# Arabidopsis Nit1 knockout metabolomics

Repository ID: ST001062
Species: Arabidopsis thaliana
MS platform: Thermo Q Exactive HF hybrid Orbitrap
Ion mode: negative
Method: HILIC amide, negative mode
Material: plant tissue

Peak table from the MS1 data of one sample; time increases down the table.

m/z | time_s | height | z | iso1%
193.9500 | 610 | 2.7e5 | - | -
130.9648 | 610 | 3.1e6 | - | -
565.3326 | 610 | 7.4e5 | - | -
309.9103 | 610 | 5.5e5 | - | -
177.8167 | 610 | 5.3e5 | - | -
172.1619 | 610 | 4.9e5 | - | -
150.9530 | 610 | 4.5e5 | - | -
175.5948 | 610 | 3.8e5 | - | -
311.5224 | 610 | 2.7e5 | - | -
304.8875 | 610 | 5.5e5 | - | -
698.7816 | 610 | 3.1e5 | - | -
241.0118 | 611 | 1.5e6 | - | -
182.9451 | 611 | 1.0e6 | - | -
388.9756 | 611 | 8.7e5 | - | -
632.7877 | 611 | 4.6e5 | - | -
444.8217 | 611 | 2.9e5 | - | -
102.9700 | 611 | 2.5e5 | - | -
570.7868 | 611 | 2.3e6 | 1 | 12
565.0481 | 611 | 1.5e6 | - | -
649.0015 | 611 | 6.5e5 | - | -
472.9278 | 611 | 6.2e5 | - | -
430.9520 | 611 | 5.7e5 | - | -
437.8510 | 611 | 4.9e5 | - | -
435.0343 | 611 | 2.7e5 | - | -
98.9546 | 612 | 1.2e6 | - | -
174.9411 | 612 | 8.3e5 | - | -
502.8298 | 612 | 7.2e5 | - | -
228.9136 | 612 | 5.7e5 | - | -
567.8082 | 612 | 5.4e5 | 2 | 42
278.8799 | 612 | 5.0e5 | - | -
314.8636 | 612 | 3.9e5 | - | -
179.9516 | 612 | 3.9e5 | - | -
700.7453 | 612 | 3.7e5 | - | -
182.9076 | 612 | 3.2e5 | - | -
446.7852 | 612 | 3.1e5 | - | -
505.8079 | 612 | 2.7e5 | - | -
163.9505 | 612 | 2.5e5 | - | -
174.9145 | 612 | 2.5e6 | - | -
548.8531 | 612 | 3.8e5 | - | -
146.9377 | 612 | 3.1e5 | - | -
174.9113 | 613 | 2.2e6 | - | -
508.3465 | 613 | 2.6e5 | - | -
304.8117 | 613 | 4.7e5 | - | -
372.9015 | 613 | 4.5e5 | - | -
175.5923 | 613 | 4.5e5 | - | -
323.9091 | 613 | 3.2e5 | - | -
213.0781 | 614 | 4.4e5 | - | -
172.1640 | 614 | 3.0e5 | - | -
91.0024 | 615 | 1.8e6 | - | -
174.9980 | 615 | 1.8e6 | - | -
174.9144 | 615 | 1.8e6 | - | -
174.3224 | 615 | 3.4e5 | - | -
174.9947 | 616 | 1.0e6 | - | -
222.8987 | 616 | 4.9e5 | - | -
174.9109 | 616 | 1.1e6 | - | -
178.9769 | 617 | 3.0e5 | - | -
86.9751 | 618 | 2.7e5 | - | -
206.9722 | 619 | 7.7e5 | - | -
133.0132 | 619 | 3.2e5 | - | -
129.9353 | 620 | 2.4e5 | - | -
91.0024 | 621 | 1.9e6 | - | -
100.9324 | 621 | 3.4e5 | - | -
225.8972 | 621 | 2.4e5 | - | -
173.9256 | 623 | 2.6e5 | - | -
175.9678 | 624 | 4.5e5 | - | -
207.9181 | 624 | 2.5e5 | - | -
112.9844 | 624 | 4.0e5 | - | -
174.9959 | 624 | 3.7e5 | - | -
174.9122 | 625 | 3.9e5 | - | -
136.8712 | 627 | 2.3e5 | 1 | 6
338.8945 | 627 | 7.1e5 | - | -
174.9468 | 627 | 2.6e5 | - | -
322.9170 | 630 | 8.0e5 | - | -
199.8864 | 632 | 2.9e5 | - | -
306.9394 | 632 | 2.4e5 | - | -
146.9606 | 634 | 7.0e5 | 1 | 15
192.9583 | 634 | 1.3e6 | 1 | 12
197.8893 | 634 | 8.7e5 | - | -
153.8990 | 634 | 2.9e5 | - | -
101.0233 | 640 | 5.9e5 | - | -
224.9085 | 640 | 9.6e5 | 1 | 4
170.8325 | 640 | 7.5e5 | - | -
101.0232 | 640 | 6.8e5 | - | -
168.8355 | 640 | 5.3e5 | - | -
132.8668 | 640 | 2.3e5 | - | -
133.0132 | 641 | 3.3e5 | - | -
162.8382 | 643 | 4.8e5 | - | -
172.8294 | 643 | 3.9e5 | 1 | 12
146.9605 | 643 | 3.6e5 | - | -
146.9604 | 646 | 3.5e5 | - | -
160.8411 | 647 | 4.8e5 | - | -
133.0132 | 647 | 3.2e5 | - | -
209.9487 | 650 | 3.6e6 | 1 | 13
141.8670 | 650 | 3.6e5 | - | -
191.8545 | 652 | 3.5e5 | - | -
132.8668 | 652 | 2.4e5 | - | -
133.0132 | 652 | 4.1e5 | - | -
101.0233 | 652 | 6.7e5 | - | -
211.9463 | 652 | 5.2e5 | - | -
213.8827 | 652 | 3.1e5 | - | -
201.8474 | 652 | 2.9e5 | - | -
185.8650 | 652 | 2.3e5 | - | -
101.0232 | 655 | 6.8e5 | - | -
112.9845 | 656 | 5.1e5 | - | -
133.0132 | 657 | 5.2e5 | - | -
191.0191 | 660 | 2.9e6 | - | -
133.0132 | 660 | 5.1e5 | - | -
141.8670 | 663 | 4.0e5 | - | -
197.8516 | 664 | 1.6e6 | 1 | 9
240.9020 | 664 | 6.2e5 | - | -
187.8604 | 664 | 3.5e6 | - | -
195.8547 | 664 | 1.2e6 | - | -
224.8709 | 664 | 4.9e5 | - | -
143.8641 | 665 | 2.3e5 | - | -
189.8575 | 665 | 2.2e6 | - | -
101.0232 | 668 | 7.7e5 | - | -
199.8493 | 668 | 7.1e5 | - | -
141.8670 | 668 | 3.8e5 | - | -
101.0233 | 669 | 6.1e5 | - | -
143.8641 | 672 | 2.2e5 | - | -
146.9377 | 672 | 3.7e5 | - | -
103.9188 | 672 | 2.3e5 | - | -
112.9845 | 673 | 5.8e5 | - | -
132.8668 | 673 | 2.8e5 | - | -
103.9188 | 678 | 2.2e5 | - | -
132.8668 | 682 | 3.2e5 | - | -
226.8694 | 682 | 2.5e5 | - | -
222.8739 | 682 | 6.0e5 | - | -
146.9377 | 683 | 4.2e5 | - | -
112.9845 | 685 | 5.2e5 | - | -
133.0132 | 686 | 5.4e5 | - | -
141.8670 | 687 | 3.3e5 | - | -
256.9551 | 691 | 2.3e5 | - | -
230.9558 | 691 | 2.2e5 | - | -
103.9188 | 693 | 2.5e5 | - | -
152.9776 | 693 | 2.3e5 | - | -
133.0132 | 693 | 5.3e5 | - | -
215.8804 | 693 | 2.8e5 | - | -
103.9188 | 695 | 3.0e5 | - | -
146.9377 | 696 | 4.3e5 | - | -
190.9279 | 696 | 5.2e5 | - | -
132.8668 | 696 | 3.4e5 | - | -
112.9845 | 698 | 5.3e5 | - | -
122.8932 | 699 | 2.3e5 | - | -
180.9728 | 700 | 1.1e6 | - | -
178.9771 | 700 | 6.9e5 | - | -
206.9723 | 700 | 5.6e5 | 1 | 5
146.9377 | 701 | 4.4e5 | 1 | 3
154.9733 | 702 | 3.2e5 | - | -
133.0132 | 703 | 5.8e5 | - | -
132.8668 | 704 | 3.6e5 | - | -
103.9188 | 704 | 3.2e5 | - | -
101.0234 | 706 | 5.6e5 | 1 | 7
101.0232 | 708 | 7.6e5 | - | -
239.9036 | 709 | 1.3e6 | - | -
134.8640 | 709 | 2.3e5 | - | -
133.0132 | 710 | 6.0e5 | - | -
103.9188 | 710 | 3.2e5 | - | -
213.9162 | 710 | 3.0e5 | - | -
170.8833 | 710 | 5.1e5 | 1 | 2
216.8766 | 711 | 3.7e6 | - | -
195.9054 | 711 | 2.7e6 | - | -
168.8862 | 711 | 1.7e6 | - | -
212.8843 | 711 | 7.9e5 | - | -
101.0232 | 711 | 7.6e5 | - | -
122.8929 | 711 | 3.9e5 | - | -
186.8970 | 711 | 3.4e5 | - | -
101.0232 | 715 | 6.0e5 | - | -
242.8996 | 717 | 3.7e5 | - | -
101.0232 | 718 | 7.2e5 | - | -
132.8668 | 718 | 3.2e5 | - | -
103.9188 | 718 | 2.9e5 | - | -
133.0131 | 720 | 6.4e5 | - | -
132.8668 | 724 | 2.7e5 | - | -
141.8670 | 725 | 3.2e5 | - | -
101.0233 | 727 | 6.0e5 | - | -
103.9188 | 727 | 3.0e5 | - | -
132.8668 | 727 | 2.9e5 | - | -
143.8641 | 727 | 2.2e5 | - | -
112.9845 | 730 | 5.8e5 | - | -
133.0132 | 730 | 6.7e5 | - | -
275.9974 | 731 | 4.0e5 | - | -
103.9188 | 731 | 2.7e5 | - | -
132.8668 | 731 | 2.7e5 | - | -
103.9188 | 735 | 2.6e5 | - | -
91.0024 | 735 | 2.1e6 | - | -
132.8668 | 735 | 2.9e5 | - | -
103.9188 | 739 | 2.3e5 | - | -
61.9860 | 746 | 2.4e5 | - | -
101.0233 | 748 | 6.3e5 | - | -
103.9188 | 748 | 2.3e5 | - | -
132.8668 | 751 | 2.5e5 | - | -
101.0234 | 752 | 4.8e5 | - | -
122.8929 | 753 | 2.7e5 | - | -
133.0132 | 759 | 7.7e5 | - | -
132.8667 | 760 | 2.4e5 | - | -
133.0132 | 765 | 8.5e5 | - | -
101.0232 | 765 | 5.9e5 | - | -
91.0024 | 765 | 2.0e6 | - | -
101.0232 | 766 | 5.3e5 | 1 | 5
